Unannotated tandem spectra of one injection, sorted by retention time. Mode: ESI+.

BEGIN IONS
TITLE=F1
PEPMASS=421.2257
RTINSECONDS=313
120.941 20
124.014 8
141.064 39
146.958 504
147.963 20
164.968 13
203.026 136
204.029 7
221.037 280
222.042 18
241.160 17
321.133 689
322.134 85
323.139 14
337.193 17
351.175 17
369.188 8
419.175 42
421.225 999
END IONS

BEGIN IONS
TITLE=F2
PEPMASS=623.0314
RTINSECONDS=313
269.925 45
289.929 58
331.946 56
351.951 53
393.963 137
413.970 113
415.965 100
455.983 131
457.975 38
475.988 158
477.984 313
478.977 38
540.003 808
541.006 83
558.016 218
623.032 999
END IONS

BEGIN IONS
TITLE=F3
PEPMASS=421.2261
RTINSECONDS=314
105.045 26
120.939 51
133.068 29
141.064 45
146.959 536
150.000 35
164.967 31
192.048 28
203.026 136
221.037 362
237.128 25
241.158 25
321.133 599
322.136 119
338.198 25
351.170 36
355.206 26
369.182 40
419.174 136
421.225 999
END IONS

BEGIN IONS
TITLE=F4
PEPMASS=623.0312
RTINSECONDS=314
287.934 36
289.930 45
331.944 79
351.949 73
353.950 42
393.962 157
413.970 89
415.966 107
455.982 138
457.976 63
475.988 176
477.985 272
540.004 819
541.008 66
558.015 255
559.014 37
623.032 999
END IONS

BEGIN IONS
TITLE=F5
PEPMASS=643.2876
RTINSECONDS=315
149.109 13
230.074 23
317.205 17
322.066 15
339.181 15
349.227 48
364.124 18
365.120 14
366.134 14
375.110 14
433.157 41
434.156 13
436.178 36
512.301 38
513.186 18
513.303 22
553.222 24
557.216 15
569.217 31
570.220 15
571.137 15
571.229 402
572.236 159
573.234 30
625.281 12
640.255 37
641.277 175
643.288 999
END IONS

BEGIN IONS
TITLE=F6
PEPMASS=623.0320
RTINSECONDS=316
289.931 75
291.924 41
331.944 102
351.952 54
393.964 167
413.969 100
415.964 120
455.980 154
457.976 54
475.988 169
477.984 345
540.004 818
541.005 91
558.015 292
559.017 46
623.031 999
END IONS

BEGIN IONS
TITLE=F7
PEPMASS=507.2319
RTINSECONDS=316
229.065 30
245.073 19
246.082 63
257.076 33
259.092 24
271.094 89
283.133 64
284.127 23
285.112 44
299.126 19
300.135 62
309.064 126
310.065 31
321.063 52
349.094 73
350.099 15
364.119 139
365.126 76
381.124 111
382.128 20
393.121 38
421.153 92
422.160 23
436.179 470
437.187 143
438.187 20
505.339 999
507.231 17
END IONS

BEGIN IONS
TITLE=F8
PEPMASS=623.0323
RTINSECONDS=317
289.927 50
329.947 38
331.944 74
351.950 89
353.949 40
393.964 154
413.970 106
415.966 92
455.983 167
457.978 47
475.991 161
477.984 306
540.004 764
541.008 91
558.014 263
623.033 999
END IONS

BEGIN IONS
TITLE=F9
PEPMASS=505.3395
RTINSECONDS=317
191.091 10
230.078 9
245.079 22
246.088 63
247.076 11
257.077 115
257.119 15
258.084 11
259.094 14
271.095 120
272.099 18
283.133 81
284.129 15
285.110 45
286.111 15
299.127 43
300.136 91
301.138 28
309.064 42
313.141 31
314.147 12
349.097 10
364.121 41
381.129 37
421.153 30
436.181 109
437.183 24
505.339 999
END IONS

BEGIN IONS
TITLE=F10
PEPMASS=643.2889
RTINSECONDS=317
176.048 28
191.090 41
230.075 28
232.090 174
301.129 100
309.059 34
364.123 64
365.122 48
391.100 46
436.183 54
437.187 63
529.234 28
568.190 29
568.241 32
569.209 145
570.211 38
571.230 638
572.233 254
578.319 34
641.273 242
641.368 40
643.288 999
END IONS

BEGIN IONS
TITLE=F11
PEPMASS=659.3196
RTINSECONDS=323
133.059 22
171.018 22
229.064 20
230.075 229
231.085 37
246.064 22
305.071 20
311.073 21
353.108 20
361.132 999
362.138 247
363.136 30
377.131 28
379.144 63
380.148 22
401.146 20
419.181 72
420.183 244
421.189 116
569.249 73
571.224 27
615.297 35
627.290 66
628.281 32
641.304 39
656.290 24
657.301 220
659.322 997
END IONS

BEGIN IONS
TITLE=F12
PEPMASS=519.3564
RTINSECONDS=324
86.067 88
104.082 80
137.053 54
184.053 183
213.035 56
241.118 105
260.103 75
285.112 83
299.125 79
314.153 112
337.261 73
475.211 64
517.367 70
519.356 999
END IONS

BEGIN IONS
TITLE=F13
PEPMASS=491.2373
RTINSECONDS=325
171.021 13
213.069 16
230.076 53
241.067 129
242.067 27
286.152 11
300.116 13
361.132 999
362.136 272
363.144 24
379.138 13
402.177 15
403.144 11
405.159 30
418.160 14
420.183 230
421.187 73
422.199 14
491.238 15
END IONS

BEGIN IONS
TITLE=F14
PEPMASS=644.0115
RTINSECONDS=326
136.014 54
173.097 72
175.012 69
246.074 67
293.102 54
337.228 54
361.131 185
363.138 61
420.190 155
433.156 146
434.168 122
491.241 66
554.221 72
569.211 55
570.222 72
583.227 148
613.282 61
623.260 67
640.293 58
640.417 84
641.274 999
642.276 378
644.014 209
END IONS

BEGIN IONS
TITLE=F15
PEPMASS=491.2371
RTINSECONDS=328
175.018 15
214.044 10
229.069 31
230.075 29
284.123 48
285.095 24
285.125 11
347.119 13
361.136 10
362.138 13
365.127 407
366.130 113
377.127 87
378.130 24
379.145 17
388.143 15
405.160 298
406.163 84
407.170 17
420.184 999
421.188 293
422.191 53
491.239 23
END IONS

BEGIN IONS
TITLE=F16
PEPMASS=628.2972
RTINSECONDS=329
337.265 71
345.094 60
361.137 78
365.124 96
377.125 159
420.181 174
421.188 57
436.179 63
445.292 76
554.218 74
609.276 149
610.284 121
625.034 83
625.277 445
625.345 91
626.282 198
628.297 999
END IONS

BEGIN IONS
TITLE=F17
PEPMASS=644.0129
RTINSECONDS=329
123.017 232
136.016 224
175.012 202
184.965 205
226.074 175
230.074 518
333.234 190
361.133 338
365.140 210
377.121 382
404.180 195
419.218 195
420.175 242
421.190 165
435.177 173
436.181 360
454.189 187
481.169 180
551.239 234
553.216 244
569.212 259
615.261 163
641.275 999
642.272 592
644.012 563
END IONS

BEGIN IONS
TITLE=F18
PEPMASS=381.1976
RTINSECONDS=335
137.035 40
159.057 35
161.074 63
174.047 44
175.053 32
189.072 221
190.077 42
228.062 32
243.086 99
271.083 999
272.086 85
293.104 40
294.110 31
315.126 40
316.133 35
317.105 41
325.133 39
327.148 250
328.151 31
330.151 36
331.121 38
332.129 57
333.137 30
346.146 47
347.155 113
348.157 34
349.134 55
379.181 40
END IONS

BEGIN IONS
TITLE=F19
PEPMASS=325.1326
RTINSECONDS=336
155.063 27
169.043 33
172.068 40
183.063 35
184.068 72
185.042 39
185.075 128
199.057 35
200.064 357
201.068 34
211.057 62
212.064 83
213.038 164
213.074 62
215.088 286
225.073 29
227.091 90
228.061 684
229.069 50
239.052 25
241.066 30
243.086 718
244.060 25
244.089 29
256.056 60
271.083 999
272.084 78
312.125 30
END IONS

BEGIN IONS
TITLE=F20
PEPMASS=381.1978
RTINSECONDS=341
222.086 25
237.109 33
242.078 37
250.083 65
251.091 55
255.086 56
265.108 248
266.115 95
267.090 22
268.057 20
278.081 44
279.088 91
280.094 23
282.113 36
283.083 65
293.104 225
294.112 292
295.084 74
295.115 50
296.090 19
297.137 130
298.139 28
307.121 48
310.109 145
311.114 21
325.132 999
326.136 180
327.137 22
END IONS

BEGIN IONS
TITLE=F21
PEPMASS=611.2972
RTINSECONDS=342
229.066 65
230.233 18
319.080 23
334.103 35
359.115 42
360.123 37
361.131 32
390.170 20
402.172 23
403.182 93
404.184 58
405.191 34
418.169 24
448.314 72
507.170 28
522.199 19
535.205 34
551.237 58
552.242 26
553.258 89
554.251 20
591.270 74
592.276 38
593.286 132
594.286 39
608.279 26
609.283 999
611.294 258
END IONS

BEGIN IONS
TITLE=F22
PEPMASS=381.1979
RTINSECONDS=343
123.018 48
163.054 44
189.069 47
233.081 43
242.078 62
250.087 88
251.092 83
254.114 44
255.087 94
265.108 365
266.115 107
278.080 49
279.089 111
282.112 49
283.079 47
292.098 62
293.103 227
294.112 384
295.083 135
295.116 89
297.138 138
298.137 64
307.122 56
310.109 271
311.113 53
325.132 999
326.136 128
365.169 47
END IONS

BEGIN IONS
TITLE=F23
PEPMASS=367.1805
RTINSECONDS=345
69.038 121
109.037 91
137.036 999
138.038 100
139.015 100
162.045 369
163.053 263
164.059 54
175.054 172
176.058 65
189.073 41
191.050 36
231.121 37
242.043 51
243.048 457
244.056 103
255.049 107
256.055 91
257.066 42
269.108 59
279.089 39
283.086 90
297.100 119
298.107 726
299.113 288
300.111 49
311.122 48
324.314 40
END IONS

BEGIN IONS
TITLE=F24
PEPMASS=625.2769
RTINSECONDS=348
331.945 19
351.949 11
393.963 39
413.970 28
415.968 19
455.981 32
475.987 32
477.986 57
540.004 134
541.007 21
553.219 142
554.222 56
555.228 19
558.015 44
622.029 999
623.032 266
625.277 129
END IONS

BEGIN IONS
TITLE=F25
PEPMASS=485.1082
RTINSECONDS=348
301.055 31
331.211 53
375.260 35
485.109 999
END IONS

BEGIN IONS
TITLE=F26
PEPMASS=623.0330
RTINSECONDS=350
287.933 42
289.932 88
290.918 42
291.924 50
331.943 109
333.941 47
351.951 64
353.947 55
393.964 208
395.959 59
413.970 126
415.966 142
455.981 168
457.981 57
475.989 198
477.985 371
540.004 935
541.006 106
558.015 319
559.020 52
623.031 999
END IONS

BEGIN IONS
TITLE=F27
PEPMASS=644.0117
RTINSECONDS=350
223.081 44
262.238 46
307.135 46
331.206 53
332.215 50
354.126 57
359.105 47
373.034 43
395.138 47
585.237 137
609.293 102
641.308 999
641.430 60
642.311 415
END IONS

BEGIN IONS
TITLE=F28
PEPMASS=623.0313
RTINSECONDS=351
125.966 38
289.932 70
331.946 98
351.950 72
353.950 53
393.963 196
395.959 54
413.969 123
415.967 114
455.982 177
457.978 71
475.989 195
477.985 293
478.985 41
540.004 884
541.009 108
555.234 142
558.014 267
623.032 999
END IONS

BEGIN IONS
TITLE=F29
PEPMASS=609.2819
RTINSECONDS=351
288.066 32
305.069 30
311.142 28
361.131 123
362.142 73
402.171 48
403.170 55
418.162 29
420.182 34
553.213 40
555.231 52
565.299 28
591.274 40
607.272 115
607.383 39
609.281 999
END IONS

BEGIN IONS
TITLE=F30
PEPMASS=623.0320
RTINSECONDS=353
269.923 41
289.930 69
290.915 42
331.945 116
351.949 89
373.955 42
393.964 190
413.969 118
415.965 104
455.982 161
457.976 52
475.988 232
477.985 350
540.004 959
541.007 127
558.015 333
623.031 999
END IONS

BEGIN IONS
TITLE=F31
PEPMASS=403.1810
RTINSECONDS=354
81.040 44
123.016 46
124.014 49
212.064 102
215.080 50
349.128 69
350.132 46
403.181 999
END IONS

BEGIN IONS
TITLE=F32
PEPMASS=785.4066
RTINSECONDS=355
214.078 14
349.131 11
403.181 999
404.185 400
405.194 266
406.201 66
END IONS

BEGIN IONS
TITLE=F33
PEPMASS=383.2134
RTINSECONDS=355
121.038 240
137.035 999
157.043 182
158.050 200
159.058 225
161.037 181
161.074 177
174.046 234
175.053 416
187.057 457
189.071 568
190.075 220
191.090 436
240.061 193
241.070 179
250.085 254
255.089 339
257.066 315
265.109 368
268.059 173
271.082 483
278.078 536
279.087 462
293.105 665
294.110 453
295.119 250
307.122 175
325.133 881
END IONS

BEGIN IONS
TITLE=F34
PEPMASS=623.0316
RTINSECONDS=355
269.922 37
291.927 42
331.942 73
351.950 57
353.948 45
393.963 181
413.970 88
415.963 100
455.982 160
457.978 47
475.988 180
477.986 307
540.003 765
541.007 78
558.015 294
623.031 999
END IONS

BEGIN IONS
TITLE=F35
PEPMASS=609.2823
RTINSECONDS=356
151.093 6
187.055 9
229.064 6
307.116 12
361.134 10
363.106 7
365.127 14
366.133 7
377.127 10
400.158 9
401.164 6
402.175 15
403.182 10
405.158 13
420.187 41
421.188 25
540.212 5
551.195 9
551.304 6
553.219 14
579.276 6
591.273 67
592.276 36
593.284 13
594.288 7
606.402 6
607.273 6
609.282 999
END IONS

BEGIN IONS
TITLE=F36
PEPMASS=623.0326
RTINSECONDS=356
269.925 46
331.945 90
351.950 85
352.935 42
353.943 40
393.963 185
395.956 51
413.969 95
415.969 98
455.983 146
457.981 48
475.987 200
477.985 254
540.004 871
541.005 100
558.017 245
623.032 999
END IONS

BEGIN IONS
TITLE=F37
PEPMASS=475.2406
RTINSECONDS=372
146.009 12
159.018 17
213.071 25
214.078 157
215.081 26
216.055 10
229.066 24
232.089 21
241.102 21
251.031 14
284.125 158
285.128 33
309.128 11
349.132 241
350.136 53
361.131 22
389.164 70
390.164 38
404.189 999
405.191 289
406.193 39
407.200 11
473.340 27
END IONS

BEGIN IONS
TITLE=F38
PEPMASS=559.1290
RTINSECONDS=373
174.032 15
223.045 22
227.021 22
285.997 19
301.052 29
301.197 31
302.202 17
357.057 28
382.191 15
497.393 33
559.130 999
END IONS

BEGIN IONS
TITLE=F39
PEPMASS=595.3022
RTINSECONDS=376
135.090 5
164.048 6
221.061 5
229.066 18
230.071 7
310.303 20
333.135 14
338.129 8
349.128 9
351.175 6
388.192 25
389.189 8
390.197 7
449.313 5
483.166 10
539.239 147
540.240 51
541.247 6
593.289 16
593.357 6
595.302 999
END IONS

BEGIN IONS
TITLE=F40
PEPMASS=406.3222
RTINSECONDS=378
221.067 52
237.148 59
321.204 79
339.208 119
360.312 999
361.317 218
362.317 54
406.322 528
END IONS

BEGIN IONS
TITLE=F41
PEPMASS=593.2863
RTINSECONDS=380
228.059 15
310.299 20
347.117 14
386.173 14
401.163 14
402.174 85
403.179 20
537.221 39
538.224 19
591.271 999
593.287 605
END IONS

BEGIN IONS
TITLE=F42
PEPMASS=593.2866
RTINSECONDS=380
230.072 7
310.301 21
346.967 5
347.113 11
348.121 6
371.146 5
386.145 7
386.175 5
402.174 20
537.224 100
538.224 31
539.236 8
590.427 7
591.271 169
593.286 999
END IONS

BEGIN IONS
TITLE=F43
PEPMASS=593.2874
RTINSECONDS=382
123.016 37
162.027 41
176.007 38
176.047 39
176.083 34
309.322 42
310.300 75
334.104 35
403.178 35
516.341 55
537.224 41
538.222 39
548.370 74
549.370 44
590.433 37
591.262 40
591.392 63
593.287 999
END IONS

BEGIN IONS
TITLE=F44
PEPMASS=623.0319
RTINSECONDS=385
125.965 40
287.936 38
289.933 44
311.938 39
331.944 92
351.950 76
353.946 44
393.963 221
413.970 91
415.965 150
455.983 147
475.987 191
477.986 297
540.004 855
541.005 95
558.015 246
559.017 46
623.032 999
END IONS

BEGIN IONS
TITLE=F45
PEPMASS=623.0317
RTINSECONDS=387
287.936 46
289.932 41
291.926 47
329.948 41
331.942 114
351.951 58
393.964 189
413.968 134
415.968 97
455.984 119
457.978 46
475.988 196
477.986 281
478.985 47
540.004 842
541.008 92
558.015 247
623.031 999
END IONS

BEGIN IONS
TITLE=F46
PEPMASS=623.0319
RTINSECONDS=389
269.923 39
289.931 71
290.916 47
331.943 101
333.937 39
351.953 84
353.949 40
393.963 220
395.959 40
413.971 140
415.966 108
455.982 172
457.979 74
475.989 236
477.985 362
540.004 916
541.005 79
558.015 273
559.019 46
623.032 999
END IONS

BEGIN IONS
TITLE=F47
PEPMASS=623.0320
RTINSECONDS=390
289.930 79
331.945 84
351.951 73
393.964 208
413.971 110
415.965 96
455.982 175
457.984 55
475.989 165
477.984 316
478.974 40
540.003 817
541.007 85
558.014 281
623.032 999
END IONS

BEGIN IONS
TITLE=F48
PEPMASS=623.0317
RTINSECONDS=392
289.929 42
331.943 103
351.950 63
353.945 44
393.963 144
395.961 39
413.968 82
415.966 96
455.983 170
457.980 41
475.989 157
477.983 361
478.978 44
540.002 768
541.007 86
558.013 295
623.032 999
END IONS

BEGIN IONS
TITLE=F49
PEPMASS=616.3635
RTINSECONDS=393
162.027 139
176.042 157
187.055 277
244.906 145
287.931 130
289.929 149
317.197 165
331.947 182
335.210 316
351.951 290
393.965 387
413.970 182
415.970 202
455.988 502
475.994 361
477.984 622
517.375 151
540.005 999
558.014 589
613.336 145
613.444 169
END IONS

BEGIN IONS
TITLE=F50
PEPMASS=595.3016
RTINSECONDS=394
109.073 31
184.964 21
273.096 19
299.047 25
309.314 32
310.298 73
388.161 58
389.160 36
404.187 24
495.411 27
539.239 82
540.240 22
593.286 146
593.363 22
595.302 999
END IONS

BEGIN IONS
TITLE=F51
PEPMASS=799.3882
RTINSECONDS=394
165.027 21
184.053 140
184.962 25
334.107 31
359.117 27
361.129 52
404.188 66
405.197 25
418.170 44
419.174 33
420.186 30
421.987 20
437.185 26
593.261 24
595.309 32
596.304 52
796.523 81
797.022 143
797.375 34
797.524 76
799.387 999
END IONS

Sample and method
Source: Lactarius fallax
Acquired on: impact HD
Material: mushroom fruiting body tissue
Extract: methanol
Setting: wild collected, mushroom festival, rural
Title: Mount Pisgah Mushrooms 2019 Samples
